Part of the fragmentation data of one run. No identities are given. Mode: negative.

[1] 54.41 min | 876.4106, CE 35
large (over 50%): 748.3947 | medium (15 to 50%): 633.3901 / 747.5862 / 749.4385 / 859.3958 | small (up to 15%): 317.2352 / 318.1368 / 415.4459 / 416.3669 / 487.2494 / 488.4457 / 614.4605 / 615.3088 / 632.3124 / 634.4320 / 815.4498 / 816.4251 / 833.5334 / 834.5937 / 860.5201

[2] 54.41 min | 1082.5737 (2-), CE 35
large (over 50%): 1042.9136 | small (up to 15%): 1030.3518 / 1031.0573 / 1043.8999 / 1064.7932

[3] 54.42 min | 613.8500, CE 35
large (over 50%): 595.4910 | medium (15 to 50%): 273.0097 / 354.2239 / 509.3165 / 559.5281 / 596.4678 | small (up to 15%): 443.7275 / 497.4710 / 523.7183 / 564.4162

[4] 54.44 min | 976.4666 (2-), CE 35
large (over 50%): 892.5191 | medium (15 to 50%): 914.4269 / 936.3984 / 958.6601 | small (up to 15%): 725.0770 / 880.4493 / 893.1536 / 902.4142 / 905.5709 / 915.1110 / 916.6027 / 1461.7389 / 1687.7888 / 1779.9553

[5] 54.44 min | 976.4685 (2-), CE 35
large (over 50%): 892.4858 / 914.5075 | medium (15 to 50%): 936.4326 | small (up to 15%): 473.3965 / 768.2183 / 880.4964 / 883.6144 / 902.6041 / 905.5409 / 931.7545 / 945.4216 / 946.5371 / 953.9490 / 957.4988 / 958.4192 / 1593.9849

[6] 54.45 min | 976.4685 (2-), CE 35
large (over 50%): 892.8998 / 893.5350 / 914.8358 | medium (15 to 50%): 915.5518 / 936.6050 / 937.4443 / 959.0185 | small (up to 15%): 880.6398 / 881.4273 / 905.9330 / 906.5713 / 945.9818 / 946.6160 / 960.0861 / 1480.9276 / 1781.0443 / 1781.8469

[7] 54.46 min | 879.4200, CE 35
large (over 50%): 749.4305 | medium (15 to 50%): 634.4014 / 748.6357 / 750.4477 / 860.3676 | small (up to 15%): 317.1814 / 318.2073 / 319.2045 / 407.3922 / 415.3654 / 416.4276 / 417.3898 / 487.2006 / 488.3389 / 489.3792 / 615.5517 / 632.2853 / 633.3533 / 635.4301 / 658.4837 / 747.6192 / 816.4522 / 834.5372 / 835.4771 / 861.4039

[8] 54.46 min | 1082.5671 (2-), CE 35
large (over 50%): 1042.9470 | small (up to 15%): 1030.9685 / 1043.8064 / 1051.5396 / 1052.4000 / 1064.6487

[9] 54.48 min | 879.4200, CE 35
large (over 50%): 749.4606 | medium (15 to 50%): 634.3984 / 748.6273 / 750.4604 / 860.3685 | small (up to 15%): 317.0579 / 318.2200 / 415.4003 / 416.3743 / 487.3878 / 488.3342 / 489.3541 / 632.3405 / 633.3983 / 635.4005 / 747.6050 / 816.4995 / 817.4587 / 834.5364 / 835.5329 / 861.4723

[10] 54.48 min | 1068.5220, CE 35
large (over 50%): 988.5688 / 1050.5990 | medium (15 to 50%): 873.6576 / 1006.8208 / 1051.5405 | small (up to 15%): 731.3284 / 801.5312 / 858.8286 / 894.8329 / 964.5723

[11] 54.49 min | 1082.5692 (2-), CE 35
large (over 50%): 1042.9253 | medium (15 to 50%): 1742.8630 | small (up to 15%): 765.6180 / 805.1343 / 984.5779 / 985.5345 / 1021.8479 / 1037.5958 / 1043.8149 / 1048.4536 / 1064.5764 / 1065.2451 / 1449.7710 / 1993.2963

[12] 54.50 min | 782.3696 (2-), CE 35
large (over 50%): 742.4800 | small (up to 15%): 686.4530 / 687.1265 / 707.6107 / 725.1331 / 730.5737 / 733.5602 / 764.6484 / 918.5466

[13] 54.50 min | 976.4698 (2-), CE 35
large (over 50%): 892.8366 / 914.7444 | medium (15 to 50%): 893.6335 / 915.4882 / 936.8363 / 959.0665 | small (up to 15%): 552.8239 / 753.1625 / 880.8836 / 902.1370 / 906.0934 / 937.6260 / 938.5978 / 945.8295 / 946.4649 / 955.3281 / 959.9673

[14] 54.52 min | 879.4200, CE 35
large (over 50%): 749.4713 | medium (15 to 50%): 748.6286 / 750.5429 / 860.4374 | small (up to 15%): 317.2455 / 318.2442 / 319.0905 / 416.3713 / 417.4590 / 487.3145 / 488.4120 / 489.4462 / 614.6483 / 615.4547 / 616.3765 / 632.3749 / 633.3542 / 634.4572 / 635.5045 / 658.5632 / 659.9720 / 747.7219 / 772.6026 / 816.3245 / 817.4571 / 833.8666 / 834.4943 / 835.5855 / 861.4312

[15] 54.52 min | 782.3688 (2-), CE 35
large (over 50%): 742.8161 | small (up to 15%): 686.7700 / 721.9110 / 730.8589 / 764.8595 / 919.7958 / 1392.8021

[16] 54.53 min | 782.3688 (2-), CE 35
large (over 50%): 742.5812 | small (up to 15%): 686.6903 / 730.4206 / 731.1021 / 733.6681 / 743.5930 / 764.6312 / 773.3622 / 1391.6696

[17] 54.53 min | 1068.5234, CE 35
large (over 50%): 988.5991 | medium (15 to 50%): 1050.3813 | small (up to 15%): 746.1287 / 829.3165 / 873.5156 / 891.5898 / 894.5803 / 936.5594 / 964.0999 / 964.8060 / 995.9081 / 1004.7759 / 1006.2876 / 1006.8989 / 1008.3931 / 1032.4463

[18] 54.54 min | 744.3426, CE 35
large (over 50%): 664.4539 | medium (15 to 50%): 640.4423 | small (up to 15%): 471.5107 / 489.4240 / 533.4018 / 569.4526 / 570.3517 / 612.3753 / 613.3264 / 666.4050 / 682.4066 / 684.4257 / 708.4916 / 726.3088 / 735.0044

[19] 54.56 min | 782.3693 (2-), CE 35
large (over 50%): 742.6418 | small (up to 15%): 686.6848 / 730.4208 / 731.1310 / 733.3824 / 734.0069 / 764.4240 / 765.0287 / 1391.7389

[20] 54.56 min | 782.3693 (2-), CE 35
large (over 50%): 742.6426 | small (up to 15%): 686.6526 / 730.3898 / 731.0838 / 733.7175 / 764.4136 / 765.0336 / 918.6402

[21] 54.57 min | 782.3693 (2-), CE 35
large (over 50%): 742.7630 | small (up to 15%): 686.7759 / 687.6540 / 730.7426 / 733.8582 / 734.5804 / 743.4944 / 751.8481 / 764.7654 / 765.5128 / 773.4268

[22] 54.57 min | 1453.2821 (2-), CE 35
large (over 50%): 1435.9366 | small (up to 15%): 1272.5984 / 1330.1508 / 1385.9634 / 1395.9884 / 1414.9554 / 1423.2031 / 1427.1719 / 1427.8053 / 1432.1362

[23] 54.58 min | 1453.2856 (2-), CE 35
large (over 50%): 1436.2209 | small (up to 15%): 1273.1588 / 1330.6147 / 1386.2455 / 1395.3430 / 1396.3544 / 1415.0232 / 1423.4752 / 1427.7518

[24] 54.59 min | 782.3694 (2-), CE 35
large (over 50%): 742.6719 | small (up to 15%): 686.6852 / 730.7163 / 733.6400 / 743.5030 / 751.7148 / 764.6753 / 773.5727 / 918.5117

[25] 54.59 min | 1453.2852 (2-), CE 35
large (over 50%): 1436.2253 | small (up to 15%): 1330.8706 / 1386.0283 / 1395.0439 / 1396.0446 / 1415.1564 / 1423.6141 / 1427.4948 / 1432.9840 / 1435.4214

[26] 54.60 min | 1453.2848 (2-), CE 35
large (over 50%): 1435.9565 | small (up to 15%): 1330.4388 / 1377.5239 / 1385.9926 / 1394.9293 / 1395.7874 / 1396.4637 / 1415.0164 / 1423.1515 / 1423.8320 / 1427.3984

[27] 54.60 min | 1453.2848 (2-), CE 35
large (over 50%): 1436.5775 | small (up to 15%): 1217.4633 / 1331.0784 / 1386.5172 / 1395.4543 / 1396.5061 / 1415.6875 / 1423.7783 / 1424.4834 / 1427.6173 / 1428.2512 / 1432.9460

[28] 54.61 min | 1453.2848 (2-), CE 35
large (over 50%): 1435.7140 | small (up to 15%): 1272.5973 / 1330.2384 / 1385.9415 / 1394.7759 / 1395.7870 / 1423.2205 / 1427.2438 / 1432.2889

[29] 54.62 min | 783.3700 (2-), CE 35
large (over 50%): 742.8118 | small (up to 15%): 686.8024 / 687.5848 / 730.6981 / 733.4977 / 734.1232 / 751.6739 / 764.4105 / 765.2510 / 773.5225

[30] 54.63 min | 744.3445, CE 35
large (over 50%): 664.3923 | medium (15 to 50%): 640.4754 / 682.4919 / 726.3876 | small (up to 15%): 471.2993 / 489.4579 / 570.3779 / 612.5822 / 638.2892 / 654.4636 / 666.2098 / 684.4222 / 689.1422 / 700.5630 / 708.4199

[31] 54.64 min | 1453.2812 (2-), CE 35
large (over 50%): 1435.9626 | small (up to 15%): 1272.8586 / 1281.3732 / 1330.1591 / 1385.8965 / 1396.0450 / 1415.0583 / 1423.1193 / 1423.7916 / 1427.1561 / 1427.7865 / 1432.6320

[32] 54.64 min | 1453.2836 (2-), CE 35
large (over 50%): 1436.2814 | small (up to 15%): 1217.4270 / 1273.1770 / 1330.7900 / 1386.0610 / 1395.4348 / 1396.2692 / 1415.4078 / 1423.2610 / 1424.0126 / 1427.5419 / 1428.1772 / 1432.6666

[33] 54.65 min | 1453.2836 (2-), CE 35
large (over 50%): 1435.7235 | small (up to 15%): 1216.7285 / 1225.1228 / 1272.7646 / 1281.2258 / 1300.4458 / 1330.2700 / 1385.7527 / 1394.6359 / 1395.7888 / 1414.5099 / 1423.2672 / 1427.2521 / 1569.9510

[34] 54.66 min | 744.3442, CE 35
large (over 50%): 640.4122 / 664.5004 | medium (15 to 50%): 682.5371 / 726.3675 | small (up to 15%): 338.9977 / 471.2559 / 489.4310 / 507.7281 / 551.5761 / 569.4258 / 570.5001 / 612.5087 / 613.3494 / 638.5955 / 684.3836 / 687.6985 / 708.3630

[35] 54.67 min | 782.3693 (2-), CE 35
large (over 50%): 742.8651 | small (up to 15%): 686.7836 / 687.5788 / 730.8268 / 733.7939 / 734.4832 / 764.7722 / 765.6339 / 773.3760

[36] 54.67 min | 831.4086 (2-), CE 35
large (over 50%): 701.4159 / 813.4717 / 822.4462 | medium (15 to 50%): 580.3685 | small (up to 15%): 370.2659 / 374.2957 / 489.2687 / 571.3250 / 634.5370 / 684.8323 / 692.8354 / 695.9733 / 698.8759 / 702.0667 / 721.3646 / 726.8956 / 739.8900 / 751.5496 / 767.0154 / 800.5381 / 804.8004 / 812.5970 / 814.2857 / 823.2282 / 929.3210 / 1155.4895 / 1161.8345 / 1252.8430 / 1269.6857 / 1274.6163 / 1275.7222 / 1287.8981 / 1292.5768 / 1337.8170

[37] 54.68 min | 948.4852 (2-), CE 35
large (over 50%): 918.5274 | medium (15 to 50%): 686.6760 / 790.4932 / 863.4948 / 919.5814 / 927.7895 / 931.6957 / 936.5881 / 960.5178 / 1106.5215 | small (up to 15%): 339.2848 / 505.3926 / 582.3836 / 693.5458 / 742.7375 / 751.0368 / 773.3868 / 774.4595 / 791.5944 / 807.8615 / 808.5837 / 845.2098 / 864.6616 / 876.5582 / 901.2527 / 902.0613 / 920.5994 / 930.8926 / 961.4842 / 1033.4307 / 1088.5984 / 1089.6831 / 1107.6615 / 1203.4368 / 1373.6234 / 1374.6305

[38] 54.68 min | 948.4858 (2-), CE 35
large (over 50%): 918.4882 | medium (15 to 50%): 686.4664 / 790.3969 / 808.1214 / 863.4960 / 919.5571 / 927.5762 / 931.3929 / 960.5046 / 1373.8451 | small (up to 15%): 339.3113 / 505.2754 / 582.3754 / 677.9092 / 678.6788 / 679.5510 / 693.6422 / 723.5862 / 773.5827 / 774.6386 / 844.9864 / 876.6003 / 900.7669 / 901.6230 / 910.3939 / 930.7518 / 936.5605 / 940.5895 / 961.5726 / 1016.7432 / 1033.5901 / 1088.3845 / 1106.5530 / 1107.6327 / 1203.5732 / 1374.7699

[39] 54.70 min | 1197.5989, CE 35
large (over 50%): 1179.5376 | medium (15 to 50%): 821.4532 / 1032.4607 | small (up to 15%): 348.3171 / 374.2941 / 392.0932 / 471.3632 / 489.3503 / 689.4577 / 707.2762 / 715.4553 / 733.4331 / 803.3495 / 804.4813 / 822.5027 / 903.4230 / 915.4728 / 950.4755 / 951.4086 / 988.5381 / 1014.4742 / 1036.5266 / 1080.4727 / 1135.6897 / 1153.4884

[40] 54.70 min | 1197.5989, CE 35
large (over 50%): 1179.5471 / 1180.5472 | medium (15 to 50%): 821.4856 / 822.5042 / 1032.4508 | small (up to 15%): 374.2435 / 392.1655 / 471.2584 / 489.3443 / 689.4508 / 707.5681 / 715.4204 / 716.4242 / 733.4440 / 734.5159 / 803.3757 / 804.5279 / 805.3075 / 823.5170 / 904.0038 / 904.6381 / 915.4452 / 950.4863 / 951.4850 / 988.4867 / 989.5706 / 1033.5701 / 1080.1931 / 1135.6775 / 1136.6846 / 1153.6456 / 1154.7034

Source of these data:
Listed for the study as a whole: food metagenome, blank sample
MS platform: LTQ-FT (Thermo Fisher Scientific)
This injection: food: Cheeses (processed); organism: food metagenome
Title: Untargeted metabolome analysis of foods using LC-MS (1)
